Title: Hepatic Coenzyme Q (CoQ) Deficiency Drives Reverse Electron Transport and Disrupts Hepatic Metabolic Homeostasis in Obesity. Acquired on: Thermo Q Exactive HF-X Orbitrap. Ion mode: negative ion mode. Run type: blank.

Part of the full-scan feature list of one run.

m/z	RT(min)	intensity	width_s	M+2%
160.908	1.46	1.8e5	23	-
137.918	1.46	1.1e5	19	-
143.916	1.46	9.5e4	12	-
182.922	1.46	7.1e4	14	-
239.970	1.46	6.0e4	17	-
89.024	1.48	6.4e5	23	-
338.999	1.48	1.6e5	32	-
189.008	1.48	1.1e5	16	-
463.012	1.48	1.0e5	20	-
103.040	1.48	6.9e4	11	-
232.979	1.48	6.3e4	67	-
140.986	1.48	5.8e4	38	-
138.860	1.50	4.7e5	8	-
182.955	1.50	2.0e5	31	-
180.924	1.50	1.7e5	30	-
230.766	1.52	1.0e6	20	-
245.845	1.52	5.8e5	59	-
136.967	1.52	1.1e5	16	-
76.970	1.52	1.1e5	7	-
421.002	1.52	9.1e4	26	-
138.965	1.52	6.1e4	30	-
232.764	1.55	1.8e6	20	-
236.759	1.55	3.4e5	19	-
238.757	1.57	6.3e4	22	-
234.762	1.59	1.1e6	18	-
180.957	1.59	4.0e5	32	-
269.890	1.59	3.6e5	55	89
247.843	1.61	6.6e5	58	34
273.886	1.61	7.5e4	56	-
178.944	1.64	1.9e5	19	-
121.030	1.68	1.6e5	15	-
116.973	1.68	9.0e4	46	-
158.911	1.75	1.8e5	48	-
179.919	1.75	1.6e5	67	-
204.971	1.75	1.3e5	65	-
254.961	1.75	5.9e4	61	-
186.104	1.77	1.8e6	172	-
176.984	1.77	1.6e5	42	-
180.943	1.77	7.3e4	34	-
181.917	1.77	7.1e4	15	-
283.264	1.79	8.3e5	7	-
149.108	1.79	1.7e5	16	-
82.030	1.79	1.1e5	137	-
146.966	1.79	9.3e4	11	-
255.233	1.82	1.6e6	5	-
123.057	1.82	7.8e4	42	-
241.217	1.82	7.0e4	5	-
227.202	1.84	1.2e6	6	-
157.124	1.84	6.1e5	6	-
143.108	1.84	3.7e5	6	-
293.176	1.84	3.6e5	4	-
229.181	1.84	3.1e5	6	-
199.170	1.84	2.8e5	6	-
171.139	1.84	2.6e5	6	-
129.092	1.84	1.6e5	10	-
193.108	1.84	1.6e5	6	-
76.970	1.84	1.4e5	19	-
265.075	1.84	1.3e5	6	-
185.155	1.84	8.5e4	6	-
164.929	1.84	7.8e4	8	-
267.091	1.84	7.0e4	6	-
87.045	1.84	6.9e4	24	-
159.103	1.84	6.1e4	8	-
180.924	1.86	1.9e5	6	-
103.957	1.89	2.0e5	20	-
182.922	1.89	7.2e4	26	-
138.860	1.91	2.4e5	30	-
149.945	1.91	1.7e5	31	-
374.992	1.91	1.1e5	129	-
105.955	1.91	8.9e4	57	-
121.030	1.93	3.9e5	10	-
115.077	1.93	7.6e4	25	-
176.817	1.98	8.4e4	23	-
178.816	2.00	1.0e5	28	-
101.061	2.02	2.1e5	87	-
140.986	2.02	5.9e4	32	-
103.957	2.05	1.9e5	12	-
87.045	2.09	6.4e4	16	-
157.872	2.15	5.9e4	44	-
89.024	2.18	3.5e5	21	-
112.923	2.25	2.3e5	19	-
103.957	2.25	2.1e5	9	-
154.948	2.25	2.1e5	102	-
180.924	2.25	1.5e5	5	-
142.020	2.27	6.5e5	179	-
230.766	2.27	4.5e5	25	-
119.017	2.27	3.0e5	107	-
76.970	2.27	1.6e5	29	-
173.958	2.27	9.5e4	40	-
196.994	2.27	9.1e4	81	-
132.982	2.27	7.7e4	50	-
87.045	2.27	7.3e4	57	-
143.108	2.27	6.5e4	73	-
181.917	2.27	6.4e4	21	-
280.957	2.27	6.3e4	71	-
174.955	2.27	5.9e4	50	-
103.957	2.62	1.1e5	12	-
204.971	2.62	9.1e4	15	-
121.030	2.67	1.5e5	19	-
157.872	2.67	8.5e4	62	-
